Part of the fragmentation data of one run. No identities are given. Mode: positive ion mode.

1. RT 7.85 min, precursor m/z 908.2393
Ion m/z: 223.063 266.999 281.051 297.080 341.019 355.070 371.100 429.087 445.117 503.107 519.140 521.116 850.665 908.237
rel_int: 1 2 5 2 6 16 20 9 14 1 2 1 1 100

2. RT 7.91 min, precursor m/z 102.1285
Ion m/z: 58.071 60.047 60.084 74.099 84.084 102.129
rel_int: 2 52 29 2 2 100

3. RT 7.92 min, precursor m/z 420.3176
Ion m/z: 129.057 149.023 162.943 294.993 313.001 325.038 411.310 420.318
rel_int: 6 7 10 4 25 21 24 100

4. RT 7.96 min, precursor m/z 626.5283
Ion m/z: 327.254 353.261 355.283 381.295 439.377 493.411 521.463 549.489 573.552 591.526 591.576 608.588 609.513 609.580
rel_int: 68 17 29 15 15 21 53 20 15 100 34 47 54 23

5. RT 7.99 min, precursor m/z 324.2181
Ion m/z: 149.025 205.084 279.160 282.190 289.163 307.277 324.218
rel_int: 64 23 50 4 4 6 100

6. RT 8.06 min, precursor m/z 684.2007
Ion m/z: 147.064 207.032 221.084 266.999 281.051 295.103 341.018 355.070 400.984 429.089 475.005 489.053 684.200
rel_int: 2 4 8 3 5 2 26 18 3 41 1 1 100

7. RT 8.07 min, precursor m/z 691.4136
Ion m/z: 301.140 413.265 691.418
rel_int: 31 100 39

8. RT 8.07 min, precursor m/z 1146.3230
Ion m/z: 221.085 267.001 281.050 341.018 355.070 371.101 429.089 445.121 503.105 519.139 577.119 1095.269 1111.289 1146.328
rel_int: 1 2 4 4 15 13 12 11 4 2 1 1 14 100

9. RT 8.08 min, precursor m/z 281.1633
Ion m/z: 121.033 122.030 149.023 150.026 151.028 205.081 206.092 207.090 207.106 281.166
rel_int: 4 4 54 74 100 3 9 13 4 22

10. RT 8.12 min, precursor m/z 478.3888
Ion m/z: 88.113 162.949 264.267 418.320 418.821 427.325 427.828 461.263 478.393
rel_int: 71 10 7 12 26 27 100 4 75

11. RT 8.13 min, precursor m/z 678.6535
Ion m/z: 59.064 177.110 369.355 379.291 381.300 383.306 383.321 407.320 461.370 580.529 601.519 661.447 661.516 678.650
rel_int: 8 11 5 28 35 6 9 5 12 19 22 18 7 100

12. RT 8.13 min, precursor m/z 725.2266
Ion m/z: 59.063 413.278 643.526 664.480 665.473 725.232
rel_int: 60 63 59 40 100 73

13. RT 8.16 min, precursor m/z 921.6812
Ion m/z: 184.074 301.141 301.152 612.484 643.534 780.582 839.675 839.716 886.728
rel_int: 8 4 3 3 100 4 40 7 4

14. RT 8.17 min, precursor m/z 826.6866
Ion m/z: 184.073 654.607 654.627 778.614 815.697 816.671 826.675
rel_int: 21 4 6 22 72 3 100

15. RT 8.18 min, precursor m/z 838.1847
Ion m/z: 654.611 655.614 778.602 779.609 838.185
rel_int: 69 24 100 60 14

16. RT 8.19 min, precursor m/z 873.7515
Ion m/z: 184.072 815.697 873.746
rel_int: 13 100 36

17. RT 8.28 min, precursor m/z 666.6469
Ion m/z: 59.062 337.270 369.291 369.324 369.340 617.578 630.618 631.557 631.626 631.669 648.621 649.557 649.622 666.644
rel_int: 4 5 2 2 5 1 4 36 1 2 11 3 2 100

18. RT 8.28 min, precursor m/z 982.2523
Ion m/z: 223.062 266.998 281.052 297.082 341.017 355.070 371.102 415.036 429.086 445.117 503.105 519.135 595.144 982.255
rel_int: 1 2 4 2 5 14 16 1 9 11 2 3 1 100

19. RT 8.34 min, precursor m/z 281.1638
Ion m/z: 121.030 149.022 150.027 151.028 206.088 207.090 281.164
rel_int: 3 51 69 100 10 22 27

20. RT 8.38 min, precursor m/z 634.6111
Ion m/z: 262.253 280.262 598.591 616.598 634.617
rel_int: 27 4 5 100 36

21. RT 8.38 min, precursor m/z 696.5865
Ion m/z: 293.218 309.276 369.350 381.317 511.236 567.316 581.541 636.501 647.617 661.574 678.663 679.447 679.540 696.578
rel_int: 6 4 34 3 5 2 29 4 3 9 6 5 4 100

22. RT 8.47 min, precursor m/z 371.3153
Ion m/z: 59.063 88.115 111.042 119.085 122.106 129.058 147.067 161.129 245.218 261.254 268.979 355.057 355.211 356.220
rel_int: 37 28 32 25 25 69 18 29 24 37 62 57 29 100

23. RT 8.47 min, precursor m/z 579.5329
Ion m/z: 301.141 579.532
rel_int: 100 74

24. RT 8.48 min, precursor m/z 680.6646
Ion m/z: 59.063 381.301 383.317 407.316 435.342 463.378 495.263 551.323 575.502 607.387 663.451 680.661
rel_int: 6 8 12 8 3 4 17 20 10 27 100 63

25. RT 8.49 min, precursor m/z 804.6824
Ion m/z: 184.071 369.353 413.265 414.266 505.390 531.398 703.570 719.558 744.492 744.521 787.630 787.656 787.770 804.679
rel_int: 9 11 22 18 5 4 2 3 3 8 3 2 2 100

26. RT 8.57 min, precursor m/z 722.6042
Ion m/z: 301.215 319.228 369.350 687.584 705.508 722.602
rel_int: 4 11 100 11 4 72

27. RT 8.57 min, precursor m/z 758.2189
Ion m/z: 147.065 207.032 221.084 266.999 281.051 295.103 326.965 341.018 355.071 415.036 429.089 475.003 503.107 758.220
rel_int: 3 2 5 1 22 1 2 11 8 8 13 1 19 100

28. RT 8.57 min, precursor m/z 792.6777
Ion m/z: 88.110 310.322 491.375 493.391 519.396 519.420 577.514 603.525 603.546 607.557 775.628 775.654 790.189 792.672
rel_int: 6 4 19 15 11 4 4 6 8 4 4 6 4 100

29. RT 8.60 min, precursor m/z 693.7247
Ion m/z: 88.112 301.145 396.362 413.268 414.269 415.270 606.616 630.608 630.630 648.622 658.578 658.605 676.667 693.716
rel_int: 15 7 9 8 30 21 11 9 12 6 21 10 6 100

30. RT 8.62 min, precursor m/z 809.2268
Ion m/z: 69.051 88.117 184.074 301.150 310.308 646.650 749.564 750.514 774.559 792.533 809.223
rel_int: 26 13 47 18 100 35 38 28 38 48 93

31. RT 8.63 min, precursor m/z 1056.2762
Ion m/z: 223.062 267.000 281.052 297.083 341.020 355.069 371.101 415.040 429.090 445.119 503.103 519.132 1056.278
rel_int: 1 2 3 1 4 13 17 1 8 11 2 2 100

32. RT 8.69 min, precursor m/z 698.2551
Ion m/z: 367.339 369.351 370.352 645.563 663.567 698.252
rel_int: 3 100 3 5 11 9

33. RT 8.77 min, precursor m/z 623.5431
Ion m/z: 147.114 215.179 369.352 563.495 605.534 605.601 606.600 606.628 623.536
rel_int: 3 5 100 6 15 51 8 3 84

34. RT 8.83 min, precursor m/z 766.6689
Ion m/z: 88.114 102.129 133.085 308.296 310.308 359.253 361.276 581.523 581.551 625.527 706.502 731.674 749.510 766.668
rel_int: 12 1 1 2 1 1 1 1 1 1 2 1 1 100

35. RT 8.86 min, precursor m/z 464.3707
Ion m/z: 74.098 88.112 149.022 343.029 447.399 464.369
rel_int: 58 3 5 6 9 100

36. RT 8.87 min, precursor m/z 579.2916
Ion m/z: 301.141 579.293
rel_int: 100 20

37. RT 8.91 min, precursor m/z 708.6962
Ion m/z: 59.063 409.331 411.346 435.346 437.360 463.376 491.410 519.441 521.457 547.472 575.500 603.533 632.634 708.694
rel_int: 10 8 15 12 3 4 3 3 1 4 15 3 4 100

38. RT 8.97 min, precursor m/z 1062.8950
Ion m/z: 184.070 308.298 309.307 310.313 413.265 638.569 672.627 1003.779 1045.843
rel_int: 6 4 4 3 15 8 100 5 13

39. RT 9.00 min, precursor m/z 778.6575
Ion m/z: 221.047 473.326 549.480 575.504 709.386 710.387 725.616 743.618 743.733 760.647 761.618 761.646 761.726 778.657
rel_int: 11 17 3 7 3 4 6 71 3 2 4 5 3 100

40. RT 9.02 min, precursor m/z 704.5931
Ion m/z: 135.119 147.117 301.211 367.336 369.349 370.343 669.527 669.553 669.589
rel_int: 3 3 6 12 100 3 4 27 5

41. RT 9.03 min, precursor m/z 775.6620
Ion m/z: 59.063 88.113 429.363 431.373 445.218 601.534 674.643 674.666 715.458 715.693 715.716 757.548 757.567 775.655
rel_int: 4 2 2 2 4 2 3 2 27 2 2 11 3 100

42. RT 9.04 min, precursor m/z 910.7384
Ion m/z: 277.216 549.486 575.502 589.471 599.502 601.520 611.464 613.479 615.495 875.714 893.722
rel_int: 6 8 5 5 21 21 26 45 11 36 100

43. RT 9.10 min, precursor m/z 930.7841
Ion m/z: 293.210 577.518 603.531 613.482 629.475 631.489 633.507 639.493 657.503 877.725 895.728 895.761 913.749 930.780
rel_int: 3 8 13 2 10 14 6 2 2 1 5 2 6 100

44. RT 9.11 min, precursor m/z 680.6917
Ion m/z: 369.351 439.207 495.266 551.324 607.389 645.558 663.452 680.685
rel_int: 22 4 14 17 27 11 100 8

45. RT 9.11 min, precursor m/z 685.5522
Ion m/z: 317.210 369.351 411.347 412.351 439.376 440.381 467.407 468.412 495.436 496.443 523.476 524.475 552.508 685.546
rel_int: 10 13 24 40 30 67 47 100 13 35 4 19 4 17

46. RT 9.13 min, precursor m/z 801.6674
Ion m/z: 59.064 88.113 139.123 184.069 185.072 219.187 716.578 741.549 783.578 783.749 784.596
rel_int: 24 11 15 84 11 68 100 23 17 64 23

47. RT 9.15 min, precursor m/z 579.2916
Ion m/z: 301.141 579.293
rel_int: 100 21

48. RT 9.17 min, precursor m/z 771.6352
Ion m/z: 59.063 576.504 611.882 664.378 667.521 685.635 689.567 709.530 709.554 711.564 713.559 713.580 754.535 771.643
rel_int: 5 2 4 2 2 2 5 2 3 11 2 2 2 100

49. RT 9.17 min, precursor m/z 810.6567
Ion m/z: 184.074 285.241 465.398 491.423 511.383 523.463 537.439 537.462 565.479 599.506 793.617 793.642 793.692 810.659
rel_int: 6 2 10 2 3 6 3 4 3 2 5 2 2 100

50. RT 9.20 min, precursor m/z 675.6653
Ion m/z: 360.351 640.626 658.637 675.663
rel_int: 25 100 4 11

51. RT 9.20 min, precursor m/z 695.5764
Ion m/z: 309.235 327.245 369.350 580.534 640.621 695.580
rel_int: 3 5 19 65 4 100

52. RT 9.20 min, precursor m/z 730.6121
Ion m/z: 135.127 175.150 233.221 287.268 327.221 355.067 369.351 665.397 695.460 695.558 695.579 730.623
rel_int: 3 5 3 4 6 4 100 4 5 7 12 41

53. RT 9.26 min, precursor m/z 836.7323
Ion m/z: 515.407 521.452 523.468 537.448 549.488 551.502 563.465 565.478 577.515 591.496 601.514 619.523 819.700 836.724
rel_int: 2 4 7 15 12 6 25 5 5 13 2 2 11 100

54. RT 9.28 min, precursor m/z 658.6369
Ion m/z: 360.351 640.628 658.641
rel_int: 12 100 17

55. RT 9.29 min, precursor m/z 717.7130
Ion m/z: 59.063 60.062 60.082 184.083 461.342 640.620 640.646 657.625 685.698 699.684 700.583 715.274
rel_int: 89 15 32 18 21 65 33 17 60 84 100 18

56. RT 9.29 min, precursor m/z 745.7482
Ion m/z: 88.114 319.220 369.352 687.568 687.617 727.693 745.745
rel_int: 7 8 8 100 4 5 25

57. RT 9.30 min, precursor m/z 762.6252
Ion m/z: 463.378 465.392 467.407 489.393 491.406 517.424 519.444 545.455 547.471 573.486 575.503 601.517 680.621 745.632
rel_int: 55 100 22 17 32 24 13 34 12 34 17 57 22 26

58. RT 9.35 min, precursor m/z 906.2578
Ion m/z: 207.033 221.085 266.999 281.052 295.103 341.018 355.070 415.035 429.090 503.108 577.127 651.144 889.231 906.258
rel_int: 2 5 1 6 2 8 18 2 27 3 1 1 3 100

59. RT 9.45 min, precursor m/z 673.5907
Ion m/z: 189.166 243.209 305.247 367.335 369.352 673.596
rel_int: 2 3 6 12 63 100

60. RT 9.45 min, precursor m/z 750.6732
Ion m/z: 88.114 451.376 453.396 477.394 479.406 491.419 493.424 549.489 561.483 563.497 575.499 750.673
rel_int: 16 1 3 2 1 1 1 2 1 1 1 100

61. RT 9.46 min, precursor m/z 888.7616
Ion m/z: 277.216 569.453 575.501 577.517 589.483 591.497 615.496 853.728 871.736 888.757
rel_int: 9 4 10 24 33 8 47 5 88 100

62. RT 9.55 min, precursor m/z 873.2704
Ion m/z: 59.063 561.489 562.491 577.514 577.557 587.490 589.483 591.463 591.497 616.499 617.508 869.722 869.768 873.261
rel_int: 2 7 2 9 1 1 2 2 12 2 10 3 3 100

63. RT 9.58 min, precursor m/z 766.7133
Ion m/z: 466.395 467.402 468.411 469.414 491.407 492.410 493.416 520.442 521.448 548.475 549.478 576.503 577.510 605.542
rel_int: 34 68 100 85 23 76 77 34 42 34 55 48 92 14

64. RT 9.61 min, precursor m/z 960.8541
Ion m/z: 88.113 625.514 633.582 639.502 647.525 649.515 651.541 659.513 900.746 925.777 925.814 943.706 943.736 943.785
rel_int: 17 18 10 12 22 100 17 13 10 19 11 11 20 43

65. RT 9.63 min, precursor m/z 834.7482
Ion m/z: 88.113 523.470 549.481 551.499 561.453 575.486 575.510 577.512 603.534 817.682
rel_int: 5 100 4 8 5 4 8 22 8 18

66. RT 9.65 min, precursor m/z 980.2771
Ion m/z: 147.065 207.031 221.083 266.999 281.051 295.102 341.016 355.068 369.120 415.037 429.088 503.107 963.250 980.274
rel_int: 1 1 5 1 10 2 5 11 1 3 17 14 3 100

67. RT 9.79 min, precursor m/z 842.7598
Ion m/z: 521.454 543.437 545.455 547.471 549.486 569.454 571.470 573.488 575.501 597.486 599.501 601.517 807.685 825.695
rel_int: 14 17 76 100 29 21 30 15 9 70 27 22 11 70

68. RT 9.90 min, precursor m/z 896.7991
Ion m/z: 573.484 574.489 575.494 596.473 597.482 598.490 599.496 600.507 601.510 602.521 603.524 625.512 861.721 879.734
rel_int: 4 8 9 14 32 56 87 57 60 9 9 5 9 100

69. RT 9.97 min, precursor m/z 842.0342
Ion m/z: 521.440 523.457 547.462 547.499 549.455 561.565 567.472 568.473 571.470 575.492 599.522 809.789 823.830 827.709
rel_int: 33 33 68 34 68 34 26 76 35 100 44 72 94 55

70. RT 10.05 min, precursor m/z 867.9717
Ion m/z: 88.113 523.464 552.509 563.790 564.799 565.827 578.523 579.543 580.520 607.571 611.869 612.889 623.498 832.825
rel_int: 53 38 49 28 30 48 38 100 28 33 33 33 31 29

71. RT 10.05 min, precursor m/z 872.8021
Ion m/z: 261.221 572.473 573.483 574.490 575.496 576.506 577.509 597.486 598.491 599.495 600.505 601.508 837.722 855.735
rel_int: 7 11 30 58 88 74 77 16 55 72 18 22 15 100

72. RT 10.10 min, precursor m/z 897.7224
Ion m/z: 574.489 575.502 576.505 597.486 598.490 599.502 600.504 601.518 602.520 604.536 624.506 626.521 862.733 880.745
rel_int: 7 12 22 34 63 53 89 41 74 7 14 9 14 100

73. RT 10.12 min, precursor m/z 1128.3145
Ion m/z: 207.031 221.084 281.051 295.103 341.017 355.070 369.122 415.035 429.088 503.107 577.125 651.142 1111.291 1128.314
rel_int: 1 3 4 1 2 11 1 1 12 4 1 1 3 100

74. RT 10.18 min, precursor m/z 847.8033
Ion m/z: 547.473 548.475 549.487 550.490 551.502 552.507 573.487 574.491 575.503 576.506 578.523 601.519 602.523 830.732
rel_int: 44 69 73 100 9 17 58 97 48 84 10 34 75 42

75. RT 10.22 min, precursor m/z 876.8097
Ion m/z: 574.490 575.502 576.502 577.510 578.515 579.518 580.532 581.535 600.506 601.511 602.513 603.519 604.527 859.757
rel_int: 8 27 55 95 100 72 19 8 21 47 85 59 11 86

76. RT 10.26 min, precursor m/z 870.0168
Ion m/z: 88.111 265.261 535.475 537.502 549.494 553.519 561.472 573.504 575.499 587.494 589.593 591.555 599.509 851.838
rel_int: 21 15 29 54 22 37 44 30 100 15 30 30 23 82

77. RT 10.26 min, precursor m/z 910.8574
Ion m/z: 287.239 563.500 577.518 589.517 591.535 611.499 612.610 613.518 623.500 625.518 637.521 651.536 892.846 893.760
rel_int: 8 14 16 94 10 30 16 20 19 15 15 8 100 50

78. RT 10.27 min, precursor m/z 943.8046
Ion m/z: 88.113 89.072 89.117 602.525 606.559 632.574 639.505 641.515 663.459 665.498 877.715 883.769 940.732 940.792
rel_int: 100 4 10 4 4 8 5 5 4 5 4 4 5 4

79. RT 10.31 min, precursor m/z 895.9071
Ion m/z: 88.113 89.117 575.497 576.498 577.522 578.516 578.545 579.530 580.529 587.508 598.495 827.700 827.729 878.710
rel_int: 100 30 18 22 39 42 25 19 20 18 15 17 24 17

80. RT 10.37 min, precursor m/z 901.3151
Ion m/z: 577.515 578.518 579.523 601.517 602.522 603.534 604.538 627.531 883.770 884.773
rel_int: 3 10 9 100 50 48 21 4 11 8

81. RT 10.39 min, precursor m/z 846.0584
Ion m/z: 265.286 266.267 548.476 549.491 575.492
rel_int: 12 12 80 53 100

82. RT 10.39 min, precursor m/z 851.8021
Ion m/z: 549.484 550.489 551.497 552.500 553.510 554.509 575.504 576.506 577.509 578.511 579.524 580.532 605.539 606.542
rel_int: 7 18 34 48 47 34 8 47 100 89 19 13 7 7

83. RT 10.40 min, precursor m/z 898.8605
Ion m/z: 269.226 287.238 313.273 339.289 551.504 575.501 577.519 579.532 597.485 599.503 601.519 603.533 625.518 881.759
rel_int: 6 10 8 7 20 7 100 8 6 48 30 8 40 36

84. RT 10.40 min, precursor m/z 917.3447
Ion m/z: 611.880 612.884 613.891 614.895 917.344
rel_int: 18 96 73 12 100

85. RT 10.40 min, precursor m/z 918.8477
Ion m/z: 612.886 613.892 614.896 918.847
rel_int: 9 100 31 19

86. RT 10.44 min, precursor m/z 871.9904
Ion m/z: 263.247 551.497 572.470 574.483 574.596 575.497 576.492 597.494 598.494 599.525 601.520 854.724 854.752 855.755
rel_int: 16 20 36 24 20 100 35 35 72 21 29 20 48 35

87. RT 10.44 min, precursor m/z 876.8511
Ion m/z: 574.492 575.502 576.506 577.510 578.520 579.524 601.520 602.521 603.524 604.536 605.539 841.755 859.764 873.984
rel_int: 4 32 82 100 79 82 27 87 99 9 11 6 33 5

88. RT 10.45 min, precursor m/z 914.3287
Ion m/z: 608.857 609.865 610.872 611.878 612.885 613.891 895.868 914.325
rel_int: 4 32 38 28 16 7 2 100

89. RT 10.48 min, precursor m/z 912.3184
Ion m/z: 591.537 607.851 608.858 609.863 610.873 611.881 612.884 613.888 614.630 625.518 894.865 895.785 905.759 912.311
rel_int: 19 17 19 14 13 9 5 5 3 5 12 5 9 100

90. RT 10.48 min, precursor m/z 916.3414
Ion m/z: 610.873 611.877 612.883 613.887 614.902 916.338
rel_int: 4 41 38 14 1 100

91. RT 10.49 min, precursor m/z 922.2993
Ion m/z: 577.528 612.893 615.892 616.902 617.905 623.529 633.842 922.299
rel_int: 1 1 1 1 1 1 1 100

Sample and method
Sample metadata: run type: pooled QC; method: positive mode QTOF lipidomics
Title: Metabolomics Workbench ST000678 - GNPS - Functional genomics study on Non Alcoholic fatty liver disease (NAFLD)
